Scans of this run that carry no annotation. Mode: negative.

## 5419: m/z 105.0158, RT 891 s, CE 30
70.833 100
75.369 29
67.027 27
63.609 25

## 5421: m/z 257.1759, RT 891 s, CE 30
257.175 100
239.164 75
195.175 31
240.167 7
216.990 4
236.997 2
213.185 2
196.177 2

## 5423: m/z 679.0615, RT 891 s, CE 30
435.004 100
534.995 60
455.014 47
475.010 44
514.987 43
494.983 41
415.000 39
414.511 34
668.362 34
598.999 33
446.993 30
429.000 29

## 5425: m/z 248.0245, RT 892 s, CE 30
202.020 100
174.024 77
203.015 69
218.031 59
175.019 57
219.026 35
201.021 23
217.033 21
131.012 20
103.000 17
220.030 16
228.990 16
173.027 15
130.015 11
226.992 10
102.005 9
221.027 8
176.997 8
112.985 7
87.005 7
184.002 7
231.052 7

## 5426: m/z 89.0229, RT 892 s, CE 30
89.023 100
70.371 23
60.992 7
79.137 7

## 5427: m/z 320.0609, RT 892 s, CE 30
174.022 100
175.020 86
189.036 70
302.051 67
188.039 55
131.012 49
288.034 34
301.057 32
130.015 32
303.049 31
298.992 28
289.033 19
258.042 19
204.991 18
276.051 17
279.011 16
245.023 16
260.996 16
299.793 15
243.031 14
238.992 14
187.016 13

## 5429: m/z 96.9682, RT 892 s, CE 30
78.957 100
79.956 6

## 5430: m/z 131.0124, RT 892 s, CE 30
70.558 100
70.722 25
71.213 25
78.131 24
63.606 22
111.424 21

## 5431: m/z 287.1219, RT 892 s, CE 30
287.123 100
266.987 10
59.012 4
226.992 3
246.999 3
182.986 2
206.987 2
202.993 2
129.020 1
154.992 1
140.099 1
121.861 1

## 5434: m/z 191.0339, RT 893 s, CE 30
102.947 100
146.937 31
58.993 21
130.015 10
170.988 7
87.924 5
103.919 4
111.007 4
131.012 3
174.022 3
142.991 3
105.016 3
129.020 2
145.010 2

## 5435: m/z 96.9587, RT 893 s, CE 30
96.958 100
78.957 97
79.956 7

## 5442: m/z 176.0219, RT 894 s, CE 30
146.959 100
113.001 20
118.965 18
92.995 18
130.017 13
131.014 10
160.976 10
176.021 9
147.963 7
145.028 5
146.013 4
51.904 4
154.992 4

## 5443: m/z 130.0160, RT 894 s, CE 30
102.181 100
82.845 94

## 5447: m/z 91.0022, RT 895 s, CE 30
71.563 100
65.703 62
88.618 55

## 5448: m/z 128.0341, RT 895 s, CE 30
128.034 100
72.956 36
123.911 34
107.142 33
116.953 31
68.880 30

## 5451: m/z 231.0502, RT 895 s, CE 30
231.052 100
86.009 6
87.005 6
210.999 4
100.025 4
101.021 3
190.992 3
115.919 3
182.988 2
170.986 2
199.022 1
77.104 1

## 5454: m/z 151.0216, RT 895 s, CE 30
105.016 100
131.012 63
104.020 19
130.015 17
72.958 6

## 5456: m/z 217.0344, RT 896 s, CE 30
217.033 100
172.027 10
86.009 6
87.005 6
200.019 4
144.031 3
171.031 3
199.022 3
143.035 1
130.017 1
197.003 1
152.996 1
148.089 1

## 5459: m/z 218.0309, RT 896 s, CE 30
218.031 100
87.005 8
173.022 7
172.028 6
86.008 3
144.031 2
200.019 2
145.028 2
201.016 2
171.030 1

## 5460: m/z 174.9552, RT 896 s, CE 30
146.961 100
174.955 12
160.976 10
118.965 9
154.991 8

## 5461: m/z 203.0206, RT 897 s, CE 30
158.011 100
157.015 35
130.017 20
129.020 8
182.988 2

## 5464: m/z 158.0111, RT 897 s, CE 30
130.017 100
131.012 98
158.011 25
114.988 11
102.988 9
129.020 8
86.992 4
149.024 3
92.994 3
148.026 2
95.010 2
97.064 2
100.066 2

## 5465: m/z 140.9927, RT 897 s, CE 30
112.692 100
61.058 99
79.837 96
105.006 95

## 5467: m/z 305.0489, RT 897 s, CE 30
174.024 100
287.040 45
175.019 41
288.034 38
173.027 30
130.015 16
131.012 12
261.040 12
244.982 11
262.038 10
243.030 9
244.030 9
286.041 7
264.992 7
70.956 6
216.987 5
220.983 4
284.998 4
263.035 4
181.008 4
218.031 3
145.028 3

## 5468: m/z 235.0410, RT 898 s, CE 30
103.000 100
218.031 62
189.036 46
217.032 39
214.993 25
70.076 22
102.003 19
235.043 16
89.003 16
174.024 15
159.008 14
188.039 13
194.986 12
104.020 11
131.012 11
170.986 11
145.028 7
151.000 7
130.017 6
105.016 6
216.039 6
173.027 5

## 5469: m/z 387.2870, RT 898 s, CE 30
102.054 100
366.979 21
282.982 14
346.990 12
243.006 11
326.987 10
306.980 10
75.007 9
263.011 9
283.276 7
69.020 5
342.263 5
297.950 5

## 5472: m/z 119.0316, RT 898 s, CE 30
72.168 100
79.458 88
94.153 83

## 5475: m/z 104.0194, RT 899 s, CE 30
70.456 100
80.361 23
78.524 23
94.890 22
89.865 22
55.957 21

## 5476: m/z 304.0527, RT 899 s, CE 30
174.022 100
173.027 81
287.040 69
286.042 45
261.039 20
175.019 19
264.988 15
172.030 14
130.015 14
145.028 13
129.018 11
244.987 11
243.031 10
144.031 10
282.982 10
242.035 10
260.046 9
258.042 9
262.039 8
131.012 7
219.005 7
244.026 6

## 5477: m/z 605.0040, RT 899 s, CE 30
440.973 100
605.010 77
460.983 74
544.992 63
504.993 54
524.997 40
565.004 37
584.997 29
476.990 23
480.987 23
437.007 19

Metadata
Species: Homo sapiens
MS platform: Agilent 6545 QTOF
Run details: material: breast cancer cells; extract: 80% methanol; strain: MDA-MB-231; genotype: KDM2B knockdown (shKDM2B); chromatography: Reversed phase; Agilent InfityLab Poroshell 120 SB-C18 (100 x 2.1mm, 2.7um)
Study: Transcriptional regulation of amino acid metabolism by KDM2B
